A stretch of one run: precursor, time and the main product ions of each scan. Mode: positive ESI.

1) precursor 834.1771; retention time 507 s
50-100%: 834.1780
10-50%: 184.0747 / 816.7145
0-10%: 185.0775 / 186.0794 / 492.3759 / 632.6334 / 635.6471 / 636.6119 / 636.6639 / 653.6714 / 654.6695 / 661.6094 / 687.6278 / 776.6503 / 799.6813 / 815.7014 / 817.6926

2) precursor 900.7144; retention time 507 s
50-100%: 842.6630
10-50%: 184.0739 / 840.5778 / 900.7215
0-10%: 715.6586 / 797.5306

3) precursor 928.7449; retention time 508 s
50-100%: 870.6895
10-50%: 928.7421
0-10%: 184.0740

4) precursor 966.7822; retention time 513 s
50-100%: 966.7850
10-50%: 280.2645 / 282.2793 / 308.2954 / 561.5236 / 587.5355 / 589.5444
0-10%: 310.3144 / 698.5073 / 700.5316 / 726.5589 / 844.6570 / 844.7002 / 906.6172 / 907.6157

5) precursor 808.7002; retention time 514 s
50-100%: 808.6986
10-50%: 264.2684
0-10%: 184.0736 / 252.2695 / 417.3367 / 616.6393 / 628.6360 / 630.6471 / 646.6517 / 790.6557

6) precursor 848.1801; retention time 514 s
50-100%: 184.0735
10-50%: 185.0765 / 186.0781 / 844.6821 / 845.6805 / 848.1711
0-10%: 124.9998 / 662.6133

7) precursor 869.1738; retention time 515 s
50-100%: 184.0728 / 844.6739 / 845.6852 / 866.6600 / 867.6618 / 869.1725
10-50%: 683.5983 / 685.6022 / 807.5837 / 809.5950 / 833.6026
0-10%: 684.5760 / 684.6057 / 685.6211 / 709.6018 / 710.6118 / 808.5923 / 834.6055

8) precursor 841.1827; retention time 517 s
50-100%: 184.0736 / 660.6627 / 822.7159 / 823.7170 / 837.6791
10-50%: 264.2688 / 661.6665 / 678.6743 / 679.6778 / 778.6049 / 815.6985
0-10%: 292.3047 / 642.6580 / 654.6115 / 781.6292 / 807.5754 / 814.6882 / 838.6447

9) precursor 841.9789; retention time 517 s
50-100%: 184.0737 / 823.7205
10-50%: 643.6599 / 661.6678 / 679.6807
0-10%: 264.2688 / 265.2725 / 660.6643 / 816.6991 / 837.6785 / 838.6800

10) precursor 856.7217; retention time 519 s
50-100%: 184.0735 / 838.7117
10-50%: 264.2687 / 658.6467 / 676.6573 / 844.6772 / 845.6778 / 846.6830
0-10%: 646.6474 / 684.5972 / 694.6696 / 715.6522 / 807.5873 / 808.5894 / 853.9422

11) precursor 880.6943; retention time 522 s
50-100%: 739.6598 / 844.6801 / 866.6577
10-50%: 184.0731 / 683.5930 / 697.6212 / 807.5771 / 821.6012 / 845.6816 / 867.6671
0-10%: 551.5065 / 589.4851 / 689.6421 / 733.6122 / 833.5811 / 857.6148 / 866.7227 / 868.6764

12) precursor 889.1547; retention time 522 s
50-100%: 889.1579
10-50%: 704.6606 / 853.7224
0-10%: 184.0722 / 504.3404 / 526.3288 / 562.4159 / 573.4739 / 599.4992 / 662.6002 / 703.6452 / 703.6670 / 830.6419 / 830.6797 / 831.6699 / 859.1362 / 871.7243 / 882.6166

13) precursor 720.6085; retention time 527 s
50-100%: 720.6092
10-50%: 421.3307 / 423.3450 / 601.5201 / 605.5499
0-10%: 184.0737 / 282.2809 / 283.2824 / 284.2852 / 310.3093 / 313.2718 / 339.2910 / 340.2951 / 341.2941 / 407.3166 / 579.5295 / 615.5254 / 703.5939

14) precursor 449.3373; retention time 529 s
50-100%: 449.3369
10-50%: 59.0640 / 321.2068 / 336.1833
0-10%: 308.1571 / 322.2083

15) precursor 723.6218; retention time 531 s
50-100%: 723.6211
10-50%: 59.0642 / 663.4553
0-10%: 423.3606 / 603.5423 / 607.3904 / 706.4543 / 706.4824 / 706.5098 / 706.5369

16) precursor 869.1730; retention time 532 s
50-100%: 184.0740 / 844.6818 / 866.6619
10-50%: 683.5981 / 689.6367 / 809.6006 / 825.5674 / 826.6035 / 845.6794 / 848.1452 / 866.6091 / 867.6241 / 867.6680 / 869.1840
0-10%: 86.1050 / 504.3724 / 684.5915 / 685.6235

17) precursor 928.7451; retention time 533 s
50-100%: 870.6917
10-50%: 868.6068 / 928.7457
0-10%: 184.0731 / 825.5637

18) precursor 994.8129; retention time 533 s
50-100%: 308.2949 / 994.8138
10-50%: 310.3091 / 589.5558 / 726.5415
0-10%: 587.5424

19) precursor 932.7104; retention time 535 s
50-100%: 845.6733 / 932.7032
10-50%: 184.0736 / 690.6450 / 874.7126
0-10%: 689.6494 / 831.6656 / 844.6793 / 872.6033 / 873.7153

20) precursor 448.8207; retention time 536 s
50-100%: 321.2087
10-50%: 393.3029 / 448.8243
0-10%: 307.2076

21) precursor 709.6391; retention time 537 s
50-100%: 604.5335
10-50%: 407.3149 / 408.3186 / 409.3333 / 410.3347 / 411.3464 / 412.3493 / 576.5006
0-10%: 435.3494 / 436.3481 / 575.5016 / 603.5272

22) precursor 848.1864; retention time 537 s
50-100%: 184.0728
10-50%: 185.0762 / 186.0767 / 662.6113 / 761.5792 / 789.6110 / 836.6752 / 837.6754 / 844.6833 / 848.1743
0-10%: 575.4951 / 661.6102 / 663.5828 / 663.6165 / 760.5839 / 815.6868 / 845.0248

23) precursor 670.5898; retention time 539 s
50-100%: 397.3313 / 551.4990 / 670.5962
10-50%: 565.5229
0-10%: 369.3007 / 383.3214

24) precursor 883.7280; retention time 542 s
50-100%: 872.7069
10-50%: 184.0735 / 835.6144 / 873.7125
0-10%: 711.6261

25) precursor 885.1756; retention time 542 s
50-100%: 184.0727 / 873.7094 / 874.7104
10-50%: 712.6259 / 872.7110 / 875.7192
0-10%: 185.0775 / 504.3406 / 590.4579 / 690.6555 / 713.6349 / 835.6143 / 836.6232 / 837.6202 / 838.6180

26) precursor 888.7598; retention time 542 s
50-100%: 853.7222 / 888.7547
10-50%: 575.5024 / 589.4818 / 601.5164 / 703.6590
0-10%: 571.4745 / 573.4889 / 591.4935 / 597.4866 / 599.5001 / 603.5244 / 617.5035 / 689.6295 / 835.7194 / 871.7322

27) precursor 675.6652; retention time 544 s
50-100%: 640.6261
10-50%: 360.3516 / 675.6616

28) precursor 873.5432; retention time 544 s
50-100%: 184.0728
10-50%: 185.0753 / 870.9218
0-10%: 125.0000 / 609.4657

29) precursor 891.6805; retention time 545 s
50-100%: 891.6810
10-50%: 504.3447 / 856.7486
0-10%: 505.3511 / 573.4878 / 574.4905 / 575.5045 / 576.5071 / 590.4542 / 601.5224 / 602.5226 / 689.6434 / 707.4984 / 824.5403 / 851.5814 / 872.7026 / 873.7128 / 874.7510

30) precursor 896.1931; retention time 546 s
50-100%: 712.6245 / 836.6154
10-50%: 184.0728 / 690.6467 / 711.6191 / 713.6321 / 835.6191 / 837.6218 / 894.6899 / 896.1909
0-10%: 146.9815 / 689.6420 / 691.6569 / 872.7021

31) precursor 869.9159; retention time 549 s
50-100%: 184.0734 / 844.6805 / 866.6551
10-50%: 845.6767 / 867.6580
0-10%: 575.5051 / 587.4651 / 613.4786 / 615.4932 / 683.5888 / 686.6058 / 807.5898 / 810.6003 / 835.6200

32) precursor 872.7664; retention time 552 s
50-100%: 184.0728
10-50%: 125.0001 / 869.9224
0-10%: 184.8577 / 184.9614 / 608.4632

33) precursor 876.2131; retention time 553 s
50-100%: 184.0730
10-50%: 185.0759 / 186.0777 / 690.6456 / 872.7061 / 873.7103
0-10%: 125.0004 / 691.6509 / 876.2132

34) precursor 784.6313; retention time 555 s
50-100%: 766.6508
10-50%: 184.0745 / 264.2691 / 395.3510 / 504.3374 / 590.4556 / 604.5991 / 696.5854 / 725.5038
0-10%: 321.2059 / 337.2350 / 390.2805 / 579.5357 / 586.5851 / 601.5082 / 622.6193 / 749.6678 / 782.1194

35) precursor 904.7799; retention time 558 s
50-100%: 846.6874 / 869.7508
10-50%: 575.5052 / 587.5027 / 601.5131 / 603.5307 / 631.4921
0-10%: 184.0737 / 589.5188 / 605.4727 / 607.4886 / 613.5124 / 851.7484 / 887.7665

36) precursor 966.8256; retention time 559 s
50-100%: 948.8174 / 966.8286
10-50%: 548.5375
0-10%: 264.2690 / 530.5258

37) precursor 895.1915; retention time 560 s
50-100%: 711.6247 / 712.6287 / 835.6163 / 836.6196
10-50%: 146.9821 / 689.6432 / 690.6448 / 895.1928
0-10%: 184.0737 / 467.2495

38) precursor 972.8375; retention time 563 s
50-100%: 872.7059 / 873.7096 / 972.8494
10-50%: 912.6655
0-10%: 184.0740 / 467.3864 / 537.4713 / 603.3058 / 604.3202 / 691.6603 / 871.6956 / 885.6915 / 907.6310 / 913.6751 / 928.6527

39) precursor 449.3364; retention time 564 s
50-100%: 59.0633 / 449.3393

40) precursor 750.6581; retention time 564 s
50-100%: 750.6550
10-50%: 453.3944 / 477.3932 / 575.5035
0-10%: 88.1133 / 423.3473 / 437.3629 / 451.3784 / 463.3756 / 479.4100 / 491.4131 / 493.4235 / 549.4861 / 561.4886 / 577.5205 / 589.5167 / 603.5273 / 707.4952

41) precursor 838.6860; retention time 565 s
50-100%: 838.6843
10-50%: 565.4809 / 573.4827
0-10%: 519.4438 / 541.4231 / 551.5020 / 567.4395 / 571.4658 / 599.4988 / 601.5154 / 655.5591 / 655.6085 / 761.5029 / 773.5409 / 779.6017 / 782.5510 / 821.6498 / 821.7057

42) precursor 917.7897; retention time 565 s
50-100%: 917.7906
10-50%: 602.5198 / 617.5056 / 618.5122 / 859.6941
0-10%: 184.0698 / 601.5146 / 603.5372 / 604.5382 / 619.5244 / 620.5302 / 734.6005 / 830.6613 / 858.6843 / 872.6949 / 873.7055 / 882.7712 / 900.7645

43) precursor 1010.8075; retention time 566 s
50-100%: 992.8450
10-50%: 574.5563 / 592.5652
0-10%: 264.2683 / 602.5905

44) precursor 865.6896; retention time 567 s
50-100%: 592.4993
10-50%: 550.4915 / 552.5053 / 565.4844 / 566.4833 / 567.4377 / 568.4467 / 577.5179 / 578.5195 / 591.4960 / 594.5146 / 597.4846 / 598.4875 / 599.4988 / 600.5060 / 848.7150
0-10%: 549.4901 / 848.6729

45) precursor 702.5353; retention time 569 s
50-100%: 339.2873
10-50%: 313.2719 / 364.2618 / 390.2789 / 419.2602 / 462.3084 / 561.5246
0-10%: 155.0035 / 265.2509 / 266.2868 / 311.2616 / 364.2874 / 392.2895 / 419.2433 / 587.5364 / 684.5315 / 685.4877

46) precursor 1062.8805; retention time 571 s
50-100%: 1044.8782 / 1062.8832
10-50%: 600.5688
0-10%: 602.5856 / 618.5783

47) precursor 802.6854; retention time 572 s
50-100%: 802.6864
10-50%: 661.6104 / 687.6260
0-10%: 184.0738 / 503.4105 / 505.4248 / 507.4397 / 519.4385 / 531.4397 / 545.4530 / 547.4758 / 559.4742 / 561.4867 / 573.4866 / 575.5025 / 587.5081 / 601.5149 / 785.6608

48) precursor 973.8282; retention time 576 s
50-100%: 872.7079 / 886.7232
10-50%: 973.8350
0-10%: 184.0731

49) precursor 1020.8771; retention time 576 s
50-100%: 1002.8658
10-50%: 576.5700 / 1020.8756
0-10%: 264.2692 / 558.5604

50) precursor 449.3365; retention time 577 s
50-100%: 59.0631 / 449.3371
0-10%: 350.3384

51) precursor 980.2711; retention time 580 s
50-100%: 980.2711
10-50%: 281.0526 / 429.0901 / 503.1070 / 963.7260
0-10%: 221.0844 / 267.0029 / 295.0995 / 341.0135 / 355.0693 / 415.0314 / 655.4822 / 821.6780 / 836.6102 / 895.6866 / 895.7075 / 922.7504 / 963.7802

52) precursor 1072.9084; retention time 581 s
50-100%: 1054.8990 / 1072.9060
10-50%: 628.6011
0-10%: 264.2686 / 610.5874 / 630.6165 / 646.6127

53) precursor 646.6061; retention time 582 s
50-100%: 646.6099
10-50%: 264.2676 / 628.6024
0-10%: 252.2674 / 262.2545 / 280.2637 / 282.2795 / 610.5730 / 616.5923 / 644.5162

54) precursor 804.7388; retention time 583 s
50-100%: 507.4403 / 533.4571 / 689.6407
10-50%: 505.4243 / 519.4407 / 545.4546 / 547.4715 / 549.4859 / 559.4699 / 561.4879 / 573.4868 / 587.4993 / 601.5169 / 787.6764
0-10%: 521.4595 / 531.4420 / 575.5021

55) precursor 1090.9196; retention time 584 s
50-100%: 1072.9075 / 1090.9130
10-50%: 628.6011 / 646.6120

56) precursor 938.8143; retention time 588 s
50-100%: 938.8099
10-50%: 88.1139
0-10%: 879.6191 / 921.7457

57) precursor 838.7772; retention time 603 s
50-100%: 838.7799
10-50%: 88.1137
0-10%: 184.0717 / 523.4659 / 537.5040 / 550.4992 / 551.4908 / 551.5306 / 563.4996 / 575.5049 / 653.5643 / 655.6321 / 773.5337 / 791.5471 / 820.7139 / 821.6014 / 835.9832 / 836.0036

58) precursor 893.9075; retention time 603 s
50-100%: 88.1139
10-50%: 89.1166 / 116.1451
0-10%: 575.5079 / 576.5155 / 577.5174 / 828.6517 / 834.5980 / 858.7180 / 864.7317 / 876.7883

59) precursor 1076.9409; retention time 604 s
50-100%: 1058.9268
10-50%: 614.6210 / 632.6312 / 1076.9369
0-10%: 264.2686

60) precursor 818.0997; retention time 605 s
50-100%: 184.0738
10-50%: 185.0762 / 339.2894 / 633.5756
0-10%: 186.0806 / 265.2545 / 551.5030 / 731.5670

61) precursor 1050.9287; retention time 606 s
50-100%: 1032.9116 / 1050.9222
10-50%: 632.6329
0-10%: 264.2690 / 614.6190

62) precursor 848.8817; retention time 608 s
50-100%: 549.4821 / 550.4896 / 551.4924 / 574.4895 / 575.4947 / 576.5045 / 577.5079
10-50%: 547.4709 / 548.4750 / 573.4875 / 602.5222 / 603.5256 / 831.7330
0-10%: 263.2376 / 264.2406 / 601.5185 / 813.7227 / 846.0491

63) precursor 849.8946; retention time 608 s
50-100%: 550.4879 / 551.4933 / 575.4949 / 576.5007 / 577.5089 / 578.5119
10-50%: 548.4752 / 549.4807 / 552.4966 / 574.4905 / 603.5247 / 604.5291 / 832.7365
0-10%: 573.4855 / 602.5211 / 814.7254

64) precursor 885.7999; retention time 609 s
50-100%: 588.5038 / 600.5050 / 868.7393
10-50%: 585.4865 / 586.4896 / 587.5016 / 589.5189 / 590.5198 / 598.4896 / 599.5027 / 601.5159 / 602.5203
0-10%: 597.4835 / 850.7367

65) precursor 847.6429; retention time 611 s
50-100%: 550.4902 / 573.4865 / 574.4900 / 576.5052
10-50%: 547.4706 / 548.4745 / 549.4868 / 551.5020 / 552.5051 / 575.5020 / 602.5207 / 830.7295
0-10%: 578.5215 / 601.5174 / 812.7180

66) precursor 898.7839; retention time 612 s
50-100%: 599.4995 / 601.5143 / 881.7537 / 898.7808
10-50%: 263.2365 / 603.5259 / 863.7459
0-10%: 245.2264 / 261.2215 / 265.2522 / 337.2735 / 339.2890 / 602.5492 / 602.9363 / 603.1264 / 895.9164

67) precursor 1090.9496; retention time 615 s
50-100%: 1072.9391 / 1090.9518
10-50%: 646.6465
0-10%: 264.2665

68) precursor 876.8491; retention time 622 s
50-100%: 576.5047 / 577.5083 / 578.5197 / 579.5230 / 602.5203 / 603.5236
10-50%: 575.5013 / 601.5176 / 604.5370 / 605.5394 / 859.7636
0-10%: 263.2369 / 264.2404 / 265.2514 / 841.7532 / 873.9951

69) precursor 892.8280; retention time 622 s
50-100%: 892.8246
10-50%: 88.1138
0-10%: 550.5154 / 552.5092 / 575.5074 / 576.5101 / 578.5316 / 590.5276 / 591.5439 / 592.5238 / 594.5457 / 604.5402 / 606.5303 / 607.5527 / 709.6229 / 827.6855 / 857.7017 / 875.7883

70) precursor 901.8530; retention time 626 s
50-100%: 601.5160 / 602.5195 / 603.5322 / 604.5349 / 884.7742
10-50%: 599.5020 / 600.5054 / 866.7662
0-10%: 263.2379 / 265.2536 / 339.2901 / 606.5485 / 628.5373 / 898.9254

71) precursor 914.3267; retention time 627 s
50-100%: 914.3243
10-50%: 601.5189 / 609.8663 / 610.8740 / 611.8783 / 612.8831 / 615.5330 / 617.5475 / 897.7902
0-10%: 587.5027 / 599.5027 / 600.5055 / 602.5221 / 603.5320 / 604.5366 / 608.8647 / 613.8850 / 629.5526

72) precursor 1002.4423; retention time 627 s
50-100%: 901.7484 / 1002.4389
10-50%: 102.1293 / 900.7357 / 985.8388
0-10%: 184.0780 / 575.5065 / 577.5009 / 577.5117 / 578.4961 / 601.5271 / 656.5617 / 703.5652 / 873.7177 / 915.7192 / 915.7588 / 942.7687 / 985.7946

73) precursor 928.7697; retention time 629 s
50-100%: 601.5157 / 629.5453 / 631.5590 / 911.7969
10-50%: 184.0733 / 600.5037 / 602.5178 / 603.5285 / 604.5367 / 605.5375 / 627.5336 / 628.5358 / 630.5529
0-10%: 599.5015 / 632.5682 / 633.5696 / 655.5565 / 893.7883

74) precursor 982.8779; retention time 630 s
50-100%: 982.8732
10-50%: 881.7476
0-10%: 74.0955 / 100.1138 / 102.1304 / 184.0730 / 551.5000 / 553.5123 / 602.5106 / 614.4716 / 640.4935 / 824.7771 / 881.7983 / 921.6921 / 922.7400 / 965.7216 / 965.8049 / 979.7883

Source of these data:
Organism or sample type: Mus musculus
Enos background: +/+
Genotype: db/m
Health: control
Material: sciatic nerve
Study: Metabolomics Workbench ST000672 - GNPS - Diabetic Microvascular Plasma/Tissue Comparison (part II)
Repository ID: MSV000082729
